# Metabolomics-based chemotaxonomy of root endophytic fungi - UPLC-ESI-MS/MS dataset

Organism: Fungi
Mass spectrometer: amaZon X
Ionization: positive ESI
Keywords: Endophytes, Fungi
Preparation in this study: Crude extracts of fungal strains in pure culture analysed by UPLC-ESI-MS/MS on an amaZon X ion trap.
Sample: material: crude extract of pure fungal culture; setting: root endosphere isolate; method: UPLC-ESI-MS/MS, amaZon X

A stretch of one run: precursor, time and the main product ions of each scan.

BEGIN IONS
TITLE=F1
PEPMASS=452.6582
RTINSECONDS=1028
149.139 15
178.188 22
189.143 17
204.103 14
212.172 12
239.162 19
244.260 22
248.173 13
310.249 14
312.366 100
313.381 33
326.213 87
327.197 27
328.210 12
385.349 16
396.341 14
435.018 15
435.233 18
END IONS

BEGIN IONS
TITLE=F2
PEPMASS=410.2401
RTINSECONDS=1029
134.117 6
162.076 29
190.035 62
191.062 6
283.152 100
284.159 20
289.026 19
END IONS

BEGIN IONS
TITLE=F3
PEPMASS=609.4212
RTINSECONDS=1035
354.955 33
355.322 9
356.031 23
381.258 21
395.678 9
409.723 8
421.739 11
431.178 8
479.173 26
480.208 17
536.899 8
562.334 11
563.411 9
579.276 9
590.398 8
590.991 9
591.706 8
607.485 100
END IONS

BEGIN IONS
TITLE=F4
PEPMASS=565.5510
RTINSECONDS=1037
251.104 36
254.276 39
381.109 38
396.800 36
419.120 56
438.349 54
453.234 56
477.324 34
495.199 43
521.370 75
546.401 60
547.246 100
548.359 41
549.047 50
549.465 43
553.744 38
553.964 48
563.350 34
END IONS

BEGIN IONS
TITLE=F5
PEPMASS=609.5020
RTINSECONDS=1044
313.167 15
339.281 15
355.034 77
355.991 18
381.247 30
394.373 15
405.332 13
432.191 22
438.332 14
450.366 13
467.241 13
572.086 16
577.528 17
579.428 15
589.492 14
590.512 15
592.250 23
607.419 100
END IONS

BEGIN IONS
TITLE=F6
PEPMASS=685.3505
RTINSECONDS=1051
324.927 4
355.007 23
356.052 6
360.071 4
376.796 4
429.036 100
430.039 26
431.008 26
531.602 4
666.364 7
671.803 4
674.552 6
683.352 9
END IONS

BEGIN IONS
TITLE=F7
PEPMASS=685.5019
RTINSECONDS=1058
268.909 6
284.933 6
355.015 14
356.008 15
356.996 6
429.026 100
430.013 53
430.993 24
432.036 6
444.924 7
522.803 6
666.529 7
668.719 5
669.275 14
672.794 7
674.324 18
674.834 9
683.352 8
END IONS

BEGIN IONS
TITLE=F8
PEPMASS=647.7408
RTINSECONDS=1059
235.032 9
291.083 6
292.055 5
329.151 10
347.155 11
385.212 28
386.237 9
423.164 4
441.281 100
442.250 30
591.314 42
592.324 15
629.577 5
END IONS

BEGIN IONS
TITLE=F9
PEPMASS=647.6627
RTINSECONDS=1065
235.085 8
291.043 12
329.178 14
347.183 16
348.131 7
385.196 27
386.147 9
441.212 100
442.252 30
479.301 4
535.318 6
591.291 50
591.481 5
592.322 21
END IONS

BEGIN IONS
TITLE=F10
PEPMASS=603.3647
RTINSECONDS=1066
265.235 100
293.183 36
471.116 24
473.928 32
502.427 26
509.497 43
528.484 28
545.427 32
546.611 25
558.309 22
562.128 39
563.330 34
578.603 22
584.461 38
586.445 33
588.204 25
589.496 22
594.668 24
END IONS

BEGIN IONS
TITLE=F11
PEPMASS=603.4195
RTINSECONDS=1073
265.198 100
339.242 36
515.430 26
527.636 43
548.616 23
557.345 32
558.834 24
562.333 29
562.556 23
572.148 25
581.670 51
582.046 30
583.274 28
584.074 22
585.045 25
585.306 27
585.921 29
586.308 62
END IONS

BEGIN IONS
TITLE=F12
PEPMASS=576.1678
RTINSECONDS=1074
263.124 34
265.254 34
313.259 39
326.213 42
340.184 100
453.309 86
461.185 42
552.567 28
553.247 30
554.681 48
556.312 29
556.776 29
557.341 44
558.142 30
558.776 38
560.564 39
573.820 33
574.375 28
END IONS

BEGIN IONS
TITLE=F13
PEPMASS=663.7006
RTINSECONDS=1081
495.272 18
496.247 5
551.279 64
552.272 26
607.293 100
607.512 13
608.286 44
END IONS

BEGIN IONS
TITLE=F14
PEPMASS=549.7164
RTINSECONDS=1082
343.293 68
475.853 35
484.178 33
488.389 60
490.712 39
500.712 36
501.775 32
507.087 33
521.600 34
525.443 34
525.916 57
527.329 33
527.729 56
529.002 48
530.371 32
530.769 100
536.897 61
540.540 61
END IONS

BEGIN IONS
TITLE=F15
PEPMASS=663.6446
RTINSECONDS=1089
495.211 9
496.214 5
551.271 64
552.242 26
607.321 100
608.295 38
609.203 4
647.351 10
648.330 6
END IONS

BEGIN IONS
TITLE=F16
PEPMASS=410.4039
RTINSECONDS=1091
134.048 5
162.079 31
190.075 57
191.134 5
283.143 100
284.134 20
289.050 25
END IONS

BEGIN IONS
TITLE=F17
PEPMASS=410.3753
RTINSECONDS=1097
134.162 5
162.122 25
163.063 6
190.059 65
191.120 4
283.136 100
284.170 27
289.079 20
290.147 4
318.717 5
END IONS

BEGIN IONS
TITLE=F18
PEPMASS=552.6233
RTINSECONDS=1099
359.880 19
361.897 100
362.868 17
455.223 21
471.667 14
473.434 12
490.599 12
490.916 12
491.232 12
491.575 17
491.940 13
492.233 13
492.482 16
492.802 13
493.119 16
493.537 19
523.280 17
523.533 9
END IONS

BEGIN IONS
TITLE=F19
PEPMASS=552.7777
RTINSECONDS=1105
359.879 11
361.899 100
362.956 12
455.257 10
471.683 11
472.727 8
473.940 8
489.724 10
490.152 7
490.668 10
491.007 12
492.083 12
492.505 14
493.083 6
493.678 11
495.069 10
523.074 5
523.691 17
END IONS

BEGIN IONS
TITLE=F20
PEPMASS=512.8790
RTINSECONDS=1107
437.188 44
455.211 81
471.664 44
484.703 100
486.259 68
487.321 43
490.473 52
491.487 73
491.840 55
492.225 49
493.304 61
494.194 76
495.820 49
502.171 50
503.917 64
504.359 47
504.952 56
505.823 49
END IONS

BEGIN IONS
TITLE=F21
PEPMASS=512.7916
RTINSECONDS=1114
435.254 70
437.095 72
455.238 78
474.773 59
484.518 92
484.750 83
485.174 78
485.791 81
486.734 91
487.411 66
490.051 88
490.887 62
491.293 87
492.094 73
493.123 100
493.816 71
494.097 60
503.843 73
END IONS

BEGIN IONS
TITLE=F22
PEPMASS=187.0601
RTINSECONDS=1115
112.926 14
115.027 80
116.084 16
124.992 13
128.883 18
135.932 25
141.011 53
142.028 13
142.933 19
143.909 32
145.928 19
155.011 34
155.981 14
158.911 11
159.958 10
161.876 19
163.850 100
181.874 14
END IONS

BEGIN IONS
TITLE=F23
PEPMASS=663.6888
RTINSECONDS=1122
495.236 14
496.189 6
551.284 58
552.304 23
607.284 100
608.264 36
609.214 4
647.308 13
648.324 6
END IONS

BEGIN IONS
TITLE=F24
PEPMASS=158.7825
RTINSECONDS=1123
115.002 100
116.001 11
117.932 9
125.959 10
128.987 22
130.844 8
137.928 15
139.991 10
141.944 29
148.991 12
149.935 30
END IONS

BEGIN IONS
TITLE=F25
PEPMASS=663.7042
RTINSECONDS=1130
495.265 18
496.238 4
551.296 71
552.241 30
553.291 9
607.339 100
608.279 40
609.270 8
618.015 4
647.321 19
648.349 10
END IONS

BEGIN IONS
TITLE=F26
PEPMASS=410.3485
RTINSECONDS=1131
134.143 9
162.093 26
190.064 54
191.074 8
283.165 100
284.171 22
289.028 24
318.737 6
388.822 5
END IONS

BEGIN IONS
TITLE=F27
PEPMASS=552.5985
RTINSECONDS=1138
359.843 14
361.894 100
455.207 13
488.112 12
491.179 15
492.073 18
492.471 15
493.183 18
493.459 14
493.673 12
495.876 12
496.739 11
498.361 11
523.608 13
523.937 19
528.737 12
534.974 13
542.843 12
END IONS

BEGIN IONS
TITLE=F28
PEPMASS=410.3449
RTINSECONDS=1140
134.132 8
162.098 32
190.061 61
191.041 10
283.138 100
284.125 15
289.059 30
318.726 6
336.104 4
363.989 5
386.221 4
390.252 5
391.138 5
END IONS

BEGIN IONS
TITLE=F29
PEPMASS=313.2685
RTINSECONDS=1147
109.115 40
137.106 24
145.088 18
159.094 36
161.058 21
196.995 19
217.050 22
225.068 23
227.135 85
238.954 19
243.107 19
253.154 32
254.134 25
257.120 85
257.279 34
267.213 100
288.179 20
295.096 85
END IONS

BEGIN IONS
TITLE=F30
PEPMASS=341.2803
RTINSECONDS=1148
109.046 27
111.106 8
123.088 19
124.110 21
125.105 9
151.087 13
167.160 31
187.112 40
188.178 10
209.178 12
215.084 8
266.908 15
267.161 12
269.218 8
281.178 10
285.218 100
294.881 12
311.741 10
END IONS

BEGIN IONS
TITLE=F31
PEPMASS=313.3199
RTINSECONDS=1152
111.130 20
123.072 38
125.153 25
135.126 31
137.099 18
203.097 21
213.022 25
227.115 68
228.172 21
239.107 34
243.077 25
252.772 20
253.211 33
257.215 72
257.803 19
267.140 100
268.185 25
295.077 53
END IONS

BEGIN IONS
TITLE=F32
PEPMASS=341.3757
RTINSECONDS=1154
113.101 12
117.096 12
120.958 10
123.024 16
125.125 10
137.149 19
152.975 19
177.053 10
186.960 12
191.073 15
249.137 10
265.334 20
267.201 43
283.835 11
285.254 100
317.088 13
322.283 16
323.152 20
END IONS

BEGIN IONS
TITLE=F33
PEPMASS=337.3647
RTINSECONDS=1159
115.099 9
134.022 5
143.050 43
189.021 51
205.051 80
206.075 15
220.977 11
231.072 20
249.052 28
250.228 7
267.031 100
268.119 16
293.703 8
303.275 10
319.106 12
321.209 5
END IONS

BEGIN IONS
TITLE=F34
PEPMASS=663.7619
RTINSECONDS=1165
495.150 11
551.277 67
552.284 38
607.317 100
608.265 44
609.314 6
647.298 6
END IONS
